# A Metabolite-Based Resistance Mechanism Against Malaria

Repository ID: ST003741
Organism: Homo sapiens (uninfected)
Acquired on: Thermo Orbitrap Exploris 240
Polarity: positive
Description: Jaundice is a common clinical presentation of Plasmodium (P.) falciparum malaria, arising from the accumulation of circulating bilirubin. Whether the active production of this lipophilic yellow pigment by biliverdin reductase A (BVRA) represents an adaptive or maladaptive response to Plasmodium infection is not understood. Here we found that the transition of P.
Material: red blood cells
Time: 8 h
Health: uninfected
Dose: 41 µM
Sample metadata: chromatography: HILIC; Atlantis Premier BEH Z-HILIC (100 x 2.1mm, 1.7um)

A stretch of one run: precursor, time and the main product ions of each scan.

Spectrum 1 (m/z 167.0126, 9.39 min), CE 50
large (> 25 %): m/z 42.775 / 84.960 / 118.885

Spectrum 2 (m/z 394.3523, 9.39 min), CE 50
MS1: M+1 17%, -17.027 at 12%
large (> 25 %): m/z 58.428 / 58.792 / 151.402 / 156.200 / 170.697 / 213.542

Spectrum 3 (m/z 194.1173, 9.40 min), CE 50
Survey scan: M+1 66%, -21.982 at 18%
large (> 25 %): m/z 58.065 / 107.049 / 135.044 / 194.117
small (≤ 25 %): m/z 187.076

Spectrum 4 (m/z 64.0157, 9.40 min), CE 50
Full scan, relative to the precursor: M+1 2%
large (> 25 %): m/z 61.003

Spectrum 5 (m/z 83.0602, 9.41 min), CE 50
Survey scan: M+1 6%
large (> 25 %): m/z 42.034 / 83.060

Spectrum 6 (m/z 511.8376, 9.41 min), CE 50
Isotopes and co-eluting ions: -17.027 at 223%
large (> 25 %): m/z 60.958 / 77.036 / 230.841 / 239.913 / 250.043 / 464.913 / 487.016

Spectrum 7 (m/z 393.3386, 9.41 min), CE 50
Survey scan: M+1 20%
large (> 25 %): m/z 56.087 / 100.078 / 120.914 / 322.254

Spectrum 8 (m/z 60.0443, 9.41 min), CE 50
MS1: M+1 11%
large (> 25 %): m/z 43.018 / 60.044
small (≤ 25 %): m/z 42.034 / 52.221

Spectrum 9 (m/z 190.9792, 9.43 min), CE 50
large (> 25 %): m/z 44.268 / 45.288 / 84.533 / 116.934

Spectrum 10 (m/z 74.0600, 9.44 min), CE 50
large (> 25 %): m/z 46.065
small (≤ 25 %): m/z 74.060

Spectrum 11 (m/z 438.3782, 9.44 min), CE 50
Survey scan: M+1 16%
large (> 25 %): m/z 54.664 / 58.403 / 67.041 / 74.128 / 89.060 / 316.063

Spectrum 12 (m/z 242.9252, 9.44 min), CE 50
large (> 25 %): m/z 77.137 / 77.233

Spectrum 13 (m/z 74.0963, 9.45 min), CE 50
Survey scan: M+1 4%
large (> 25 %): m/z 74.096
small (≤ 25 %): m/z 46.065

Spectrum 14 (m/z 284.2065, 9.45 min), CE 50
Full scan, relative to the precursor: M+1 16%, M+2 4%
large (> 25 %): m/z 52.659 / 61.418 / 65.739 / 66.865 / 78.541

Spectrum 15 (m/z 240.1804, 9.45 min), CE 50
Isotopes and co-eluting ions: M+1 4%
large (> 25 %): m/z 111.628 / 132.121 / 146.830

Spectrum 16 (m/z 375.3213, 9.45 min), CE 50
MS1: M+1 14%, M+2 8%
large (> 25 %): m/z 70.011 / 111.025 / 142.820 / 158.874

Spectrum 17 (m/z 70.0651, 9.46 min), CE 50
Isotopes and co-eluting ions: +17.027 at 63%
large (> 25 %): m/z 70.065
small (≤ 25 %): m/z 40.572

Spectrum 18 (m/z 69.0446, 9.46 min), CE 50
large (> 25 %): m/z 69.045
small (≤ 25 %): m/z 61.425

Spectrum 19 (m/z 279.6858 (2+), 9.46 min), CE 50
large (> 25 %): m/z 206.152 / 279.686
small (≤ 25 %): m/z 60.081 / 67.054 / 70.065 / 84.081 / 120.081 / 183.149 / 206.653 / 306.218

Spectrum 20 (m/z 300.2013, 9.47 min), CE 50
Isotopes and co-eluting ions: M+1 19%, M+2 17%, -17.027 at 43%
large (> 25 %): m/z 107.036 / 215.129 / 259.260 / 280.704

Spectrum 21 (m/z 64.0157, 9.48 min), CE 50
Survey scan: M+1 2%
large (> 25 %): m/z 46.320 / 46.489 / 49.955

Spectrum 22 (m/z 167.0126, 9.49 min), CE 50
large (> 25 %): m/z 79.932 / 84.960 / 125.108

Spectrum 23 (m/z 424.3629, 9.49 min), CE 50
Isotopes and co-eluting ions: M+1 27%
large (> 25 %): m/z 63.036 / 87.248 / 107.677 / 141.536 / 172.970 / 178.219 / 228.430

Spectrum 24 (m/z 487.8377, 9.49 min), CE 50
large (> 25 %): m/z 61.455 / 62.506 / 62.795 / 77.184 / 82.834 / 107.805 / 138.037 / 152.406 / 225.332

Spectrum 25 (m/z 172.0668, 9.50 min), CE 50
large (> 25 %): m/z 60.057 / 77.027
small (≤ 25 %): m/z 42.937 / 63.019 / 98.089 / 126.102

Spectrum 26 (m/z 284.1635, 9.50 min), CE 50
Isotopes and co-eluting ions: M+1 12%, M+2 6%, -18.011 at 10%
large (> 25 %): m/z 61.898 / 89.060 / 92.360 / 94.717 / 98.291 / 127.796 / 239.107 / 240.627

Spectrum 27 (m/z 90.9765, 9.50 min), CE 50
large (> 25 %): m/z 51.649 / 74.124

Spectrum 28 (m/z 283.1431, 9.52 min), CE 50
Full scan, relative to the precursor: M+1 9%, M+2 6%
large (> 25 %): m/z 89.060 / 239.107
small (≤ 25 %): m/z 61.893

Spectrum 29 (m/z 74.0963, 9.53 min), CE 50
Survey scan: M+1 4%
large (> 25 %): m/z 74.096
small (≤ 25 %): m/z 46.065

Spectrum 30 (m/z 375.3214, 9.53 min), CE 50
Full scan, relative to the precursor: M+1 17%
large (> 25 %): m/z 86.975

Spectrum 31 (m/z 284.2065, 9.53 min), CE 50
large (> 25 %): m/z 239.107
small (≤ 25 %): m/z 88.075 / 119.038 / 131.119 / 206.052 / 240.110 / 252.079

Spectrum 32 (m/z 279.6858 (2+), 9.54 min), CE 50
large (> 25 %): m/z 206.152 / 279.686
small (≤ 25 %): m/z 60.081 / 67.054 / 70.065 / 84.081 / 120.081 / 138.091 / 183.149 / 306.217

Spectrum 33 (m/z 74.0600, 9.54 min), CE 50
large (> 25 %): m/z 46.065
small (≤ 25 %): m/z 74.060

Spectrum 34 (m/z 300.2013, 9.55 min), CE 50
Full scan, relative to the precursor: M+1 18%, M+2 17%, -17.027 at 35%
large (> 25 %): m/z 50.837 / 54.674 / 89.742 / 118.590 / 146.128 / 228.077 / 235.270

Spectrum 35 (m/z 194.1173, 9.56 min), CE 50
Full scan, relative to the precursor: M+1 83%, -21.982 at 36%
large (> 25 %): m/z 107.050 / 135.044 / 194.118
small (≤ 25 %): m/z 58.065

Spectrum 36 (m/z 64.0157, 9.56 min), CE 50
large (> 25 %): m/z 45.577 / 46.379

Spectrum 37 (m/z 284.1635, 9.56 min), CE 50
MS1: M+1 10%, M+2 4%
large (> 25 %): m/z 143.012 / 239.106 / 240.108 / 241.103

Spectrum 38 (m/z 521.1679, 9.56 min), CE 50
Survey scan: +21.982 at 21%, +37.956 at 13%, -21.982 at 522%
large (> 25 %): m/z 283.070
small (≤ 25 %): m/z 261.087 / 283.029 / 283.037

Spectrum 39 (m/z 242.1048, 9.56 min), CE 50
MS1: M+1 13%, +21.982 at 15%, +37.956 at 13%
large (> 25 %): m/z 242.106
small (≤ 25 %): m/z 70.065 / 89.079 / 131.117 / 132.122

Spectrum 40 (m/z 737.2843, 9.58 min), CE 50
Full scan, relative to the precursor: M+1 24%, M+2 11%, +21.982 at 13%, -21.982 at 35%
large (> 25 %): m/z 261.088
small (≤ 25 %): m/z 100.075 / 157.134

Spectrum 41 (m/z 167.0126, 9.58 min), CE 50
large (> 25 %): m/z 57.053 / 75.027 / 82.896 / 84.960

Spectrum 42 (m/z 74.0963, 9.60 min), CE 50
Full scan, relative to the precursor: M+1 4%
large (> 25 %): m/z 74.096
small (≤ 25 %): m/z 46.065

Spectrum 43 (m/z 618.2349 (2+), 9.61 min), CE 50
large (> 25 %): m/z 155.586 / 170.263 / 171.931 / 188.661 / 200.973 / 259.824 / 261.088 / 368.336 / 528.414 / 556.628

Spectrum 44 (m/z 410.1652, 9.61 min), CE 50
large (> 25 %): m/z 239.106
small (≤ 25 %): m/z 53.706 / 94.538 / 172.067

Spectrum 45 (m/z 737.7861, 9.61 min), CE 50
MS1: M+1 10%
large (> 25 %): m/z 261.088
small (≤ 25 %): m/z 157.134 / 262.091

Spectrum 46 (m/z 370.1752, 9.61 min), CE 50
large (> 25 %): m/z 90.055 / 132.077
small (≤ 25 %): m/z 64.021 / 66.117 / 99.664 / 193.368

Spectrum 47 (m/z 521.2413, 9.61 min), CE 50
large (> 25 %): m/z 283.070
small (≤ 25 %): m/z 94.065 / 222.995 / 239.106 / 261.086 / 283.106

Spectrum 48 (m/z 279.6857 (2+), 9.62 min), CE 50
large (> 25 %): m/z 84.081 / 120.081 / 183.149 / 206.152 / 279.686
small (≤ 25 %): m/z 70.065 / 128.107 / 206.654 / 240.172 / 306.219

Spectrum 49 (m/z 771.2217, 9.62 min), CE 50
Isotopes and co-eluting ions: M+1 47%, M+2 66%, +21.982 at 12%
large (> 25 %): m/z 295.025
small (≤ 25 %): m/z 183.007 / 201.017 / 234.968 / 263.000 / 264.979 / 293.009 / 294.992 / 336.053 / 533.124

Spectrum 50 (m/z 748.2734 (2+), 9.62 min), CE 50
large (> 25 %): m/z 261.088 / 283.067
small (≤ 25 %): m/z 232.918 / 629.690 / 691.016 / 1289.599

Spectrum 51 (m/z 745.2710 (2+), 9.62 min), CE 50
large (> 25 %): m/z 261.087 / 277.063 / 507.174 / 688.147
small (≤ 25 %): m/z 229.796 / 356.948

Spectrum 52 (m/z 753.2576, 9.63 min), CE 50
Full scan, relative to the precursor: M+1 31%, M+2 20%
large (> 25 %): m/z 277.063 / 279.059
small (≤ 25 %): m/z 278.063 / 370.841

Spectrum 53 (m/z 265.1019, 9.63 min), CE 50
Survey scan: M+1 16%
large (> 25 %): m/z 247.091
small (≤ 25 %): m/z 114.072 / 128.848 / 182.047

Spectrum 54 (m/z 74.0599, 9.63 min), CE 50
large (> 25 %): m/z 46.065
small (≤ 25 %): m/z 74.060

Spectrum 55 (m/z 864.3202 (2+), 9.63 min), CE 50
large (> 25 %): m/z 261.088 / 277.062
small (≤ 25 %): m/z 157.131 / 499.191 / 629.519 / 649.296

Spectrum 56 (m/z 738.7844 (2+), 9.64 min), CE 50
large (> 25 %): m/z 261.088 / 262.091
small (≤ 25 %): m/z 157.133 / 174.020 / 263.085

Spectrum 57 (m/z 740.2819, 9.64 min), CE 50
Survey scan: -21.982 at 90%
large (> 25 %): m/z 261.088 / 262.091 / 263.085
small (≤ 25 %): m/z 157.133 / 193.120 / 261.123 / 264.088 / 609.206

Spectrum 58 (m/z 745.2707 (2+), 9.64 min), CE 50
large (> 25 %): m/z 261.088 / 277.060 / 1100.301 / 1203.220
small (≤ 25 %): m/z 274.875 / 431.299 / 491.789 / 500.580 / 560.563

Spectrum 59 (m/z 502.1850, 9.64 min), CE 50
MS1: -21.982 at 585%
large (> 25 %): m/z 239.106 / 247.092
small (≤ 25 %): m/z 81.019 / 153.999 / 221.097 / 263.086 / 265.103 / 274.257 / 335.918 / 469.751

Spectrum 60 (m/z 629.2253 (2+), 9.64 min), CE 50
large (> 25 %): m/z 138.412 / 402.099 / 688.992 / 762.463 / 1129.053

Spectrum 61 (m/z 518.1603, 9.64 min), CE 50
large (> 25 %): m/z 151.020 / 279.060 / 280.063 / 368.065

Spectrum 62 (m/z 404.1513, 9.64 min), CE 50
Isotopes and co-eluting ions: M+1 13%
large (> 25 %): m/z 56.194 / 70.829 / 149.564 / 190.444 / 228.421 / 239.106 / 240.107

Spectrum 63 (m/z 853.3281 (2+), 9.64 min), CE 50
large (> 25 %): m/z 239.106 / 277.062
small (≤ 25 %): m/z 172.861 / 229.939 / 275.262 / 515.153 / 1177.927 / 1488.290

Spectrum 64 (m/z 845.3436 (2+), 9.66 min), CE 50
large (> 25 %): m/z 239.107 / 261.088
small (≤ 25 %): m/z 425.741 / 542.610 / 555.298 / 1480.118 / 1669.706

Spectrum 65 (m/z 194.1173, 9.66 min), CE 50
large (> 25 %): m/z 58.065 / 135.045 / 163.871 / 194.117

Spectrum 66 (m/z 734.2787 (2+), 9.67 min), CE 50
large (> 25 %): m/z 239.106 / 277.053 / 515.151
small (≤ 25 %): m/z 228.727 / 240.106 / 318.079 / 357.378 / 516.152 / 1022.306 / 1352.562

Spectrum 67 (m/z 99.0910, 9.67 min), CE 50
large (> 25 %): m/z 50.342 / 72.736 / 75.980

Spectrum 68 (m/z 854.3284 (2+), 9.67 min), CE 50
large (> 25 %): m/z 239.106 / 277.061
small (≤ 25 %): m/z 150.248 / 228.414 / 240.108 / 279.059 / 498.145 / 616.179 / 790.051 / 1247.219

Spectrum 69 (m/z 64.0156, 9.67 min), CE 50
large (> 25 %): m/z 45.791

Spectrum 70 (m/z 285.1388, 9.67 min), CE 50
large (> 25 %): m/z 240.109 / 241.104
small (≤ 25 %): m/z 61.953 / 131.119 / 239.106

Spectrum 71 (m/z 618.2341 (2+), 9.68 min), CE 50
large (> 25 %): m/z 206.956 / 228.417 / 238.495 / 261.089 / 399.807

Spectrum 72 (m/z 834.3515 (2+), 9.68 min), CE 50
large (> 25 %): m/z 239.106
small (≤ 25 %): m/z 200.875 / 240.109 / 453.109 / 501.661 / 552.716 / 712.778

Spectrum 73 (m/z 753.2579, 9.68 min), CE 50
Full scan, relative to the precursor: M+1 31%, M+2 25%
large (> 25 %): m/z 133.875 / 183.012 / 266.985 / 277.062 / 278.065 / 279.059

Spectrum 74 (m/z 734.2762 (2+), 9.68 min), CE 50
large (> 25 %): m/z 239.106 / 277.052 / 515.154
small (≤ 25 %): m/z 223.203 / 240.110 / 289.711 / 318.082 / 516.157 / 517.150 / 690.867

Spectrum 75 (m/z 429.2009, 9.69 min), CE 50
large (> 25 %): m/z 166.199 / 216.346 / 239.106

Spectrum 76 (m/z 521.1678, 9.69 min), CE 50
large (> 25 %): m/z 283.071
small (≤ 25 %): m/z 66.708 / 74.630 / 228.414 / 365.917

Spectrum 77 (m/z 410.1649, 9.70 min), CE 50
large (> 25 %): m/z 239.106
small (≤ 25 %): m/z 77.027 / 81.038 / 94.126 / 131.119 / 143.080 / 155.155 / 193.890 / 221.869 / 325.757

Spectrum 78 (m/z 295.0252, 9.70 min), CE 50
large (> 25 %): m/z 295.026
small (≤ 25 %): m/z 68.027 / 171.107 / 234.967 / 293.012

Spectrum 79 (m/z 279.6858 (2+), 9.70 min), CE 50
large (> 25 %): m/z 183.150 / 206.152 / 279.687
small (≤ 25 %): m/z 83.485 / 84.081 / 94.041 / 306.221 / 555.178

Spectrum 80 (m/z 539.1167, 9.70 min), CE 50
large (> 25 %): m/z 301.019
small (≤ 25 %): m/z 97.076 / 123.068 / 128.095 / 239.106 / 270.973 / 299.008 / 314.806 / 342.047 / 539.119

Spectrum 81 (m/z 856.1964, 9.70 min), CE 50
large (> 25 %): m/z 196.522 / 221.449 / 239.106 / 261.090

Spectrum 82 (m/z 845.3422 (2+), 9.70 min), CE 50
large (> 25 %): m/z 239.107 / 261.088 / 1529.436
small (≤ 25 %): m/z 160.124 / 178.322 / 395.645 / 582.505 / 1189.602

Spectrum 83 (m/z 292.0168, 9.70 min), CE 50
large (> 25 %): m/z 233.977 / 262.008
small (≤ 25 %): m/z 72.068 / 99.947 / 170.013 / 178.936 / 214.896

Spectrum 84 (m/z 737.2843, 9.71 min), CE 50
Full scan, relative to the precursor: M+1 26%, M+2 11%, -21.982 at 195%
large (> 25 %): m/z 261.088
small (≤ 25 %): m/z 157.133

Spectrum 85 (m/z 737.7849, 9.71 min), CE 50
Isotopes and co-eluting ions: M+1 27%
large (> 25 %): m/z 261.088
small (≤ 25 %): m/z 157.134 / 262.091

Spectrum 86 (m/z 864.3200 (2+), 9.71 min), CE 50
large (> 25 %): m/z 261.088 / 277.062
small (≤ 25 %): m/z 182.106 / 392.060 / 612.577 / 663.165 / 882.512 / 1727.158

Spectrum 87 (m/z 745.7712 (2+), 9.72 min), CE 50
large (> 25 %): m/z 192.512 / 228.424 / 261.088 / 277.063
small (≤ 25 %): m/z 173.790 / 270.989 / 358.005 / 368.500 / 407.036 / 419.666

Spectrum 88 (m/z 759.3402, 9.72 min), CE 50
large (> 25 %): m/z 239.106 / 283.070
small (≤ 25 %): m/z 141.154 / 186.105 / 217.075 / 235.852 / 284.075

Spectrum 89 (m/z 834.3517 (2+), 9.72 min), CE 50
large (> 25 %): m/z 239.107 / 240.110 / 416.401
small (≤ 25 %): m/z 163.123 / 217.485 / 258.207 / 1234.038 / 1479.594

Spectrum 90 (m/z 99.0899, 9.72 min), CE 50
large (> 25 %): m/z 43.135 / 68.878 / 87.017

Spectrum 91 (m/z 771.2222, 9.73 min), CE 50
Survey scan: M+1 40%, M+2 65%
large (> 25 %): m/z 295.025
small (≤ 25 %): m/z 183.007 / 187.036 / 201.017 / 234.968 / 263.000 / 264.978 / 293.009 / 336.052 / 533.124

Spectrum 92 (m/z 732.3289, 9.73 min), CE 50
large (> 25 %): m/z 159.053 / 179.840 / 249.938 / 297.799 / 429.406 / 451.453 / 480.852 / 482.058 / 538.856 / 681.262

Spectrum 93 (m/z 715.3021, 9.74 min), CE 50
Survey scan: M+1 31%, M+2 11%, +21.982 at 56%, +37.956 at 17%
large (> 25 %): m/z 239.106
small (≤ 25 %): m/z 84.081 / 88.076 / 112.099 / 128.095 / 131.118 / 152.038

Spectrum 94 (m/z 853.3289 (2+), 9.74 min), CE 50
large (> 25 %): m/z 239.106 / 277.060
small (≤ 25 %): m/z 169.495 / 225.951 / 228.421 / 240.109 / 278.064 / 515.149 / 516.158 / 616.178

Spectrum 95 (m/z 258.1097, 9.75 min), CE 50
large (> 25 %): m/z 104.107
small (≤ 25 %): m/z 60.081 / 71.073 / 86.096 / 125.000 / 184.073

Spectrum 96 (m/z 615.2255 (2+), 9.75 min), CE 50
large (> 25 %): m/z 239.107 / 277.053 / 399.026 / 515.150
small (≤ 25 %): m/z 131.267 / 192.643 / 194.977 / 382.768 / 652.936

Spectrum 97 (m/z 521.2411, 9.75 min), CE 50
large (> 25 %): m/z 283.069
small (≤ 25 %): m/z 58.668 / 59.228 / 61.654 / 95.657 / 158.497 / 172.474 / 174.603 / 183.235

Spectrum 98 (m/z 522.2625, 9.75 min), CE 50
large (> 25 %): m/z 56.826 / 58.627

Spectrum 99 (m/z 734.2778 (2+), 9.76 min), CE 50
large (> 25 %): m/z 239.106 / 277.053 / 515.153
small (≤ 25 %): m/z 223.925 / 295.065 / 318.080 / 385.247 / 725.504 / 868.300 / 1362.257

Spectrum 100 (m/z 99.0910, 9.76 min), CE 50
large (> 25 %): m/z 40.098 / 45.503 / 45.506 / 60.270

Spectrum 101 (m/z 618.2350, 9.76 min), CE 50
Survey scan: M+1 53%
large (> 25 %): m/z 88.804 / 261.089

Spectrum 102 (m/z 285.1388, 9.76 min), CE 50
large (> 25 %): m/z 131.118 / 240.109 / 241.103
small (≤ 25 %): m/z 112.920 / 118.074 / 142.115 / 152.021 / 198.050 / 208.929 / 239.105

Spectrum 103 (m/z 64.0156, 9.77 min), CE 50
large (> 25 %): m/z 55.091 / 59.946

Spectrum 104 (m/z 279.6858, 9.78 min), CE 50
large (> 25 %): m/z 58.065 / 67.054 / 70.065 / 84.081 / 120.081 / 183.149 / 203.869 / 206.152

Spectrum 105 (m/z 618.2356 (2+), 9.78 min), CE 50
large (> 25 %): m/z 130.618 / 194.393 / 261.088 / 301.628 / 509.247 / 629.840 / 914.298

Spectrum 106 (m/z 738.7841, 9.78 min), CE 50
large (> 25 %): m/z 261.088 / 262.091
small (≤ 25 %): m/z 84.081 / 157.133 / 158.137 / 263.085

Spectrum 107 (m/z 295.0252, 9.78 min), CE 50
large (> 25 %): m/z 295.025
small (≤ 25 %): m/z 58.852 / 60.326 / 73.430 / 108.499 / 187.701 / 190.403 / 201.017 / 293.009

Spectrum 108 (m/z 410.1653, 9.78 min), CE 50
large (> 25 %): m/z 59.545 / 67.694 / 77.596 / 113.717 / 213.008 / 228.421 / 239.106

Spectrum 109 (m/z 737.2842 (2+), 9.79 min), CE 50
large (> 25 %): m/z 261.088
small (≤ 25 %): m/z 157.133 / 499.186

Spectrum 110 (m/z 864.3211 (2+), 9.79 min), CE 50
large (> 25 %): m/z 261.087 / 277.061
small (≤ 25 %): m/z 228.433 / 526.847 / 814.828 / 1155.108

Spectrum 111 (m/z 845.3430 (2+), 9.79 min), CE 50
large (> 25 %): m/z 239.108 / 261.089 / 305.812 / 748.834

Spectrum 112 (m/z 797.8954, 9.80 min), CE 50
large (> 25 %): m/z 95.574 / 97.737 / 310.900 / 482.497 / 493.265

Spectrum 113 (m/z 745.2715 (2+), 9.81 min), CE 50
large (> 25 %): m/z 166.201 / 228.423 / 261.088 / 732.291 / 991.771 / 1489.534

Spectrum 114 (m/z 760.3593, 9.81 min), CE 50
large (> 25 %): m/z 283.069 / 284.071
small (≤ 25 %): m/z 239.107 / 339.727 / 401.937

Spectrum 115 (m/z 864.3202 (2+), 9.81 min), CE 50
large (> 25 %): m/z 260.286 / 344.378 / 470.085 / 476.389 / 835.365

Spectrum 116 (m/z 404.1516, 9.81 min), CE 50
large (> 25 %): m/z 140.855 / 275.852 / 314.907 / 399.973

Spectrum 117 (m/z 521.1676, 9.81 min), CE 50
large (> 25 %): m/z 283.070
small (≤ 25 %): m/z 83.030 / 96.856 / 138.950 / 173.830 / 174.046 / 261.088 / 263.820 / 324.103 / 482.446

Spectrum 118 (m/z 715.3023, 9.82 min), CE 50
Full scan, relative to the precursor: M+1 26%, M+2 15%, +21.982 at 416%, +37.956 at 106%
large (> 25 %): m/z 239.106
small (≤ 25 %): m/z 131.118 / 313.894 / 500.370
